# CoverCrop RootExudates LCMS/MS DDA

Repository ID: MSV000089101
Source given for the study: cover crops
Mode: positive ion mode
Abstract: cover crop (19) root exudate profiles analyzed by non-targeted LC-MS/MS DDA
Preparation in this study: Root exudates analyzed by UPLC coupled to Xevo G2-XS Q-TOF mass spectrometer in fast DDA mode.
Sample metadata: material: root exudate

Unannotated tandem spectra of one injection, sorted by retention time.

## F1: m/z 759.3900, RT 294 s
(759.4011,999)
(487.3635,28)
(486.3657,18)
(635.3568,15)
(754.8405,11)
(741.2894,9)
(261.1590,8)
(640.2527,8)
(599.3697,7)
(614.3714,7)
(654.3281,7)
(440.2556,7)
(512.2983,7)
(742.3912,7)
(658.3570,6)
(402.0913,6)
(568.2773,6)
(408.3177,6)
(427.1712,6)
(570.5734,6)
(344.2411,6)
(229.1606,6)

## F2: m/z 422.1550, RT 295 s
(207.0656,999)
(149.0245,789)
(208.0696,103)
(150.0322,58)
(379.2279,21)
(238.2201,20)
(405.2341,20)
(239.2200,19)
(216.1310,18)
(336.1213,17)
(150.0209,17)
(404.2019,15)
(164.1163,14)
(314.2581,14)
(182.1579,13)
(351.1668,13)
(238.2682,12)
(333.1698,11)
(167.0358,11)
(300.1123,11)
(156.0310,10)
(355.1297,10)

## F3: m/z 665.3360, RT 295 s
(312.1606,999)
(425.2393,570)
(330.1680,383)
(229.1249,329)
(215.1429,304)
(387.1830,269)
(500.2739,255)
(545.1268,255)
(201.1261,249)
(223.1197,185)
(634.3145,171)
(619.2382,160)
(253.0505,155)
(438.2432,155)
(621.4043,150)
(295.1629,144)
(223.1064,141)
(443.2494,137)
(500.2625,132)
(197.1277,130)
(269.0919,123)
(387.6606,123)

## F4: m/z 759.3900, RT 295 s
(759.4011,999)
(487.3678,63)
(213.1488,24)
(486.3679,14)
(627.2171,10)
(688.6805,8)
(413.1724,7)
(91.0436,6)
(753.0432,6)
(251.1456,6)
(529.2653,6)
(72.0794,6)
(488.3556,5)
(431.6648,5)
(664.0212,5)
(486.3493,5)

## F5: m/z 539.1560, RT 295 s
(435.1336,999)
(275.0896,801)
(481.1786,340)
(275.0992,283)
(105.0747,266)
(257.0882,266)
(386.9703,266)
(523.3922,262)
(522.2288,239)
(395.3091,212)
(495.1186,188)
(307.1369,185)
(325.2334,182)
(523.3389,182)
(228.1774,168)
(459.2628,168)
(479.1098,161)
(486.1694,161)
(504.3571,158)
(133.0919,155)
(255.0702,151)
(495.1392,151)

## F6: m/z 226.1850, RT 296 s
(211.1338,999)
(196.1148,780)
(211.1479,494)
(126.1345,390)
(118.0636,388)
(210.1276,357)
(167.0605,285)
(126.1252,222)
(127.1359,161)
(197.1248,157)
(145.0765,149)
(185.0714,140)
(122.0965,134)
(115.0490,134)
(154.8745,134)
(169.0704,133)
(197.1138,128)
(183.0845,121)
(93.0690,105)
(95.0874,103)
(95.0512,100)
(134.0961,100)

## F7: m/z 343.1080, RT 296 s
(303.0698,999)
(158.1126,856)
(284.2234,836)
(333.1448,693)
(249.1292,690)
(224.0315,673)
(249.1209,540)
(244.0715,530)
(114.0956,520)
(172.0555,489)
(181.0570,489)
(120.0840,469)
(138.1029,469)
(234.0690,459)
(297.0773,459)
(131.0894,449)
(119.0467,438)
(253.0547,438)
(267.0596,438)
(210.0982,428)
(237.1094,428)
(265.1976,424)

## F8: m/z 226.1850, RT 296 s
(211.1355,999)
(196.1130,372)
(196.1224,326)
(126.1340,303)
(185.0696,275)
(210.1300,227)
(134.1015,222)
(167.0657,159)
(120.0819,158)
(126.1256,153)
(183.0698,131)
(154.8780,128)
(155.1322,105)
(83.0855,98)
(118.0646,98)
(184.1068,98)
(212.1311,98)
(199.1499,96)
(102.0508,94)
(98.1011,92)
(98.9622,92)
(145.0715,92)

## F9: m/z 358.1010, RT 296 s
(161.0604,999)
(135.0443,415)
(256.2292,216)
(133.0639,140)
(162.0635,98)
(178.0855,82)
(238.2152,72)
(178.0973,49)
(91.0541,43)
(136.0783,31)
(136.0444,25)
(145.0528,24)
(105.0699,23)
(91.0644,20)
(77.0416,19)
(287.0908,17)
(238.2267,16)
(137.0609,15)
(282.1045,14)
(111.0480,13)
(308.0430,13)
(135.0798,13)

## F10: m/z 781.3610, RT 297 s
(749.3393,999)
(781.3671,745)
(750.3450,390)
(575.7089,22)
(721.7568,12)

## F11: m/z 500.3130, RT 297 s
(138.0572,999)
(207.1503,828)
(177.1204,781)
(339.1386,734)
(384.1899,668)
(209.1351,583)
(381.0934,583)
(138.0664,486)
(297.1641,480)
(115.0815,470)
(245.1913,470)
(423.1536,470)
(483.2536,470)
(196.0937,461)
(195.1494,451)
(162.0943,442)
(316.2447,442)
(421.2347,433)
(235.1303,423)
(295.1052,423)
(497.2140,423)
(123.0891,414)

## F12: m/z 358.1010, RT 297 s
(161.0610,999)
(135.0468,322)
(256.2261,206)
(133.0674,192)
(135.0389,83)
(178.0850,80)
(162.0643,77)
(238.2168,58)
(111.0493,51)
(340.2078,40)
(256.2397,39)
(157.0943,38)
(135.0889,38)
(276.1564,28)
(160.0791,25)
(91.0506,25)
(277.1687,24)
(238.2267,22)
(340.1652,22)
(255.2095,21)
(210.0656,20)
(165.0491,20)
